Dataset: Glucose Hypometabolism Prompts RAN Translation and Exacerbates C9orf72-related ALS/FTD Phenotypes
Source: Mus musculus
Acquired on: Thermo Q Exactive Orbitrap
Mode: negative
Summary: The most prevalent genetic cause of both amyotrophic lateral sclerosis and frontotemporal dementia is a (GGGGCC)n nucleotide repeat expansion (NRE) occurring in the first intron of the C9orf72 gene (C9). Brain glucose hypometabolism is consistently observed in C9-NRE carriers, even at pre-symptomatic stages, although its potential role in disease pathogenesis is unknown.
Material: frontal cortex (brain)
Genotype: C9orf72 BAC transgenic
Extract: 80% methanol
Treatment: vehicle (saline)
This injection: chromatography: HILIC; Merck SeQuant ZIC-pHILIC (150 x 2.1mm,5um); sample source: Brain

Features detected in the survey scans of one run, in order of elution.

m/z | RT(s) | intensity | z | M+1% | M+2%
338.066 | 827 | 5.2e4 | - | - | -
262.962 | 827 | 2.1e4 | - | - | -
121.041 | 827 | 1.5e4 | - | - | -
229.046 | 829 | 1.3e5 | - | - | -
125.900 | 829 | 4.0e4 | - | - | -
147.049 | 829 | 1.7e4 | - | - | -
371.538 | 829 | 1.5e4 | - | - | -
181.051 | 829 | 1.4e4 | - | - | -
184.985 | 830 | 1.1e5 | - | - | -
270.935 | 830 | 7.0e4 | - | - | -
217.072 | 830 | 2.1e4 | - | - | -
211.025 | 830 | 1.9e4 | - | - | -
292.891 | 830 | 1.8e4 | - | - | -
280.013 | 830 | 1.8e4 | - | - | -
139.999 | 830 | 1.7e4 | - | - | -
370.869 | 830 | 1.4e4 | - | - | -
190.036 | 831 | 9.8e4 | - | - | -
139.007 | 831 | 6.0e4 | - | - | -
175.946 | 831 | 4.8e4 | - | - | -
137.940 | 831 | 2.0e4 | - | - | -
204.938 | 831 | 1.7e4 | - | - | -
166.975 | 831 | 1.6e4 | - | - | -
198.992 | 831 | 1.5e4 | - | - | -
154.026 | 831 | 1.4e4 | - | - | -
254.921 | 833 | 6.8e4 | - | - | -
135.945 | 833 | 4.8e4 | - | - | -
349.911 | 833 | 3.3e4 | - | - | -
236.910 | 833 | 3.2e4 | - | - | -
653.155 | 833 | 2.7e4 | - | - | -
409.878 | 833 | 2.0e4 | - | - | -
131.046 | 833 | 1.4e4 | - | - | -
253.924 | 834 | 9.2e4 | 1 | 27 | -
317.099 | 834 | 8.4e4 | - | - | -
206.030 | 834 | 6.5e4 | - | - | -
332.898 | 834 | 4.5e4 | - | - | -
507.139 | 834 | 3.7e4 | - | - | -
229.954 | 834 | 3.2e4 | - | - | -
308.072 | 834 | 3.1e4 | - | - | -
282.029 | 834 | 2.5e4 | - | - | -
396.865 | 834 | 1.9e4 | - | - | -
232.952 | 835 | 6.5e4 | - | - | -
307.080 | 835 | 6.5e4 | - | - | -
310.902 | 835 | 3.7e4 | - | - | -
154.062 | 835 | 2.4e4 | - | - | -
128.072 | 835 | 1.8e4 | - | - | -
125.900 | 837 | 4.5e4 | - | - | -
119.039 | 837 | 3.8e4 | - | - | -
119.031 | 837 | 2.5e4 | - | - | -
474.843 | 837 | 2.2e4 | - | - | -
388.907 | 837 | 2.2e4 | - | - | -
124.007 | 838 | 1.7e5 | - | - | -
122.025 | 838 | 1.7e5 | - | - | -
259.013 | 838 | 1.1e5 | - | - | -
310.930 | 838 | 6.3e4 | - | - | -
202.943 | 838 | 3.6e4 | - | - | -
447.935 | 838 | 3.0e4 | - | - | -
254.034 | 838 | 2.8e4 | - | - | -
340.923 | 838 | 2.4e4 | - | - | -
414.876 | 838 | 2.4e4 | - | - | -
468.845 | 838 | 1.8e4 | - | - | -
369.957 | 838 | 1.6e4 | - | - | -
186.077 | 838 | 1.3e4 | - | - | -
152.002 | 839 | 8.6e4 | - | - | -
127.004 | 839 | 5.5e4 | - | - | -
254.991 | 839 | 3.2e4 | - | - | -
210.931 | 839 | 2.8e4 | - | - | -
484.879 | 839 | 2.2e4 | - | - | -
408.891 | 839 | 1.8e4 | - | - | -
120.012 | 839 | 1.7e4 | - | - | -
269.941 | 839 | 1.6e4 | - | - | -
188.020 | 839 | 1.5e4 | - | - | -
328.058 | 839 | 1.4e4 | - | - | -
118.999 | 841 | 1.1e5 | - | - | -
218.013 | 841 | 4.9e4 | - | - | -
240.018 | 841 | 3.0e4 | - | - | -
119.031 | 841 | 3.0e4 | - | - | -
300.949 | 841 | 2.3e4 | - | - | -
138.031 | 841 | 2.2e4 | - | - | -
219.051 | 841 | 1.6e4 | - | - | -
118.918 | 841 | 1.5e4 | - | - | -
131.082 | 842 | 1.4e5 | - | - | -
305.048 | 842 | 3.1e4 | - | - | -
258.975 | 842 | 1.6e4 | - | - | -
238.108 | 842 | 1.4e4 | - | - | -
181.014 | 843 | 1.1e5 | - | - | -
209.030 | 843 | 7.9e4 | - | - | -
459.066 | 843 | 7.9e4 | - | - | -
149.009 | 843 | 5.9e4 | - | - | -
500.083 | 843 | 3.2e4 | - | - | -
199.097 | 843 | 1.7e4 | - | - | -
125.900 | 844 | 4.4e4 | - | - | -
165.040 | 844 | 2.8e4 | - | - | -
205.072 | 844 | 2.2e4 | - | - | -
389.985 | 844 | 1.4e4 | - | - | -
246.981 | 844 | 1.4e4 | - | - | -
588.075 | 846 | 4.9e4 | - | - | -
128.039 | 846 | 3.7e4 | - | - | -
130.957 | 846 | 1.7e4 | - | - | -
158.989 | 846 | 1.7e4 | - | - | -
556.027 | 846 | 1.3e4 | - | - | -
182.046 | 847 | 2.9e4 | - | - | -
477.048 | 847 | 1.8e4 | - | - | -
97.029 | 847 | 1.5e4 | - | - | -
130.014 | 847 | 1.5e4 | - | - | -
162.983 | 847 | 1.3e4 | - | - | -
302.944 | 848 | 4.6e4 | - | - | -
226.036 | 848 | 2.7e4 | - | - | -
120.994 | 848 | 2.6e4 | - | - | -
489.076 | 848 | 2.0e4 | - | - | -
180.066 | 848 | 1.5e4 | - | - | -
127.997 | 848 | 1.4e4 | - | - | -
443.016 | 850 | 1.4e5 | 1 | 17 | -
423.042 | 850 | 7.7e4 | - | - | -
341.039 | 850 | 3.1e4 | - | - | -
429.050 | 850 | 2.8e4 | - | - | -
539.004 | 850 | 2.8e4 | - | - | -
485.034 | 850 | 2.6e4 | - | - | -
495.110 | 850 | 2.6e4 | - | - | -
665.068 | 850 | 2.1e4 | - | - | -
479.037 | 850 | 1.8e4 | - | - | -
163.015 | 850 | 1.5e4 | - | - | -
338.887 | 850 | 1.4e4 | - | - | -
461.027 | 851 | 1.4e5 | 1 | 17 | -
313.004 | 851 | 9.1e4 | - | - | -
75.773 | 851 | 5.7e4 | - | - | -
629.156 | 851 | 5.7e4 | 1 | 36 | -
445.024 | 851 | 5.3e4 | - | - | -
347.047 | 851 | 4.7e4 | - | - | -
390.981 | 851 | 4.3e4 | - | - | -
381.061 | 851 | 4.3e4 | - | - | -
403.008 | 851 | 4.1e4 | - | - | -
443.098 | 851 | 3.9e4 | - | - | -
400.066 | 851 | 3.2e4 | - | - | -
206.038 | 851 | 2.9e4 | - | - | -
215.994 | 851 | 2.8e4 | - | - | -
475.087 | 851 | 2.8e4 | - | - | -
407.068 | 851 | 2.4e4 | - | - | -
312.008 | 851 | 2.3e4 | - | - | -
651.138 | 851 | 2.1e4 | - | - | -
193.024 | 851 | 1.4e4 | - | - | -
332.031 | 852 | 3.2e4 | - | - | -
185.045 | 852 | 1.8e4 | - | - | -
282.993 | 852 | 1.5e4 | - | - | -
502.983 | 852 | 1.4e4 | - | - | -
303.060 | 853 | 4.6e4 | - | - | -
175.998 | 853 | 3.3e4 | - | - | -
138.056 | 853 | 3.2e4 | - | - | -
119.025 | 853 | 2.9e4 | - | - | -
467.006 | 853 | 2.6e4 | - | - | -
773.197 | 853 | 2.3e4 | - | - | -
119.001 | 853 | 2.3e4 | - | - | -
166.014 | 853 | 1.7e4 | - | - | -
157.014 | 853 | 1.5e4 | - | - | -
154.026 | 853 | 1.4e4 | - | - | -
117.039 | 853 | 1.4e4 | - | - | -
195.906 | 855 | 4.7e4 | - | - | -
125.900 | 855 | 4.5e4 | - | - | -
386.095 | 855 | 2.5e4 | - | - | -
132.868 | 855 | 2.4e4 | - | - | -
123.045 | 855 | 1.8e4 | - | - | -
101.035 | 855 | 1.7e4 | - | - | -
441.082 | 855 | 1.6e4 | - | - | -
121.004 | 855 | 1.5e4 | - | - | -
178.014 | 855 | 1.4e4 | - | - | -
190.051 | 855 | 1.3e4 | - | - | -
555.026 | 856 | 4.8e4 | - | - | -
119.030 | 856 | 2.9e4 | - | - | -
374.986 | 856 | 2.7e4 | - | - | -
329.028 | 856 | 2.2e4 | - | - | -
122.025 | 857 | 1.8e5 | - | - | -
159.114 | 857 | 4.9e4 | - | - | -
459.038 | 857 | 1.7e4 | - | - | -
243.062 | 857 | 1.6e4 | - | - | -
88.012 | 857 | 1.4e4 | - | - | -
294.029 | 858 | 1.9e4 | - | - | -
187.061 | 858 | 1.3e4 | - | - | -
125.900 | 860 | 3.8e4 | - | - | -
234.976 | 860 | 1.3e4 | - | - | -
127.004 | 861 | 6.1e4 | - | - | -
593.158 | 861 | 4.1e4 | - | - | -
128.040 | 861 | 2.3e4 | - | - | -
139.040 | 861 | 2.2e4 | - | - | -
119.070 | 861 | 1.9e4 | - | - | -
199.072 | 861 | 1.5e4 | - | - | -
308.057 | 861 | 1.5e4 | - | - | -
408.879 | 862 | 2.3e4 | - | - | -
223.082 | 862 | 1.8e4 | - | - | -
328.058 | 862 | 1.3e4 | - | - | -
171.077 | 864 | 3.3e4 | - | - | -
331.901 | 864 | 1.7e4 | - | - | -
229.046 | 865 | 1.2e5 | - | - | -
426.891 | 865 | 2.1e4 | - | - | -
167.997 | 865 | 1.4e4 | - | - | -
340.931 | 866 | 1.6e5 | 1 | 15 | 12
138.987 | 866 | 2.9e4 | - | - | -
140.072 | 866 | 2.0e4 | - | - | -
128.040 | 866 | 1.9e4 | - | - | -
418.908 | 866 | 1.9e4 | - | - | -
313.890 | 866 | 1.5e4 | - | - | -
168.981 | 868 | 6.3e4 | - | - | -
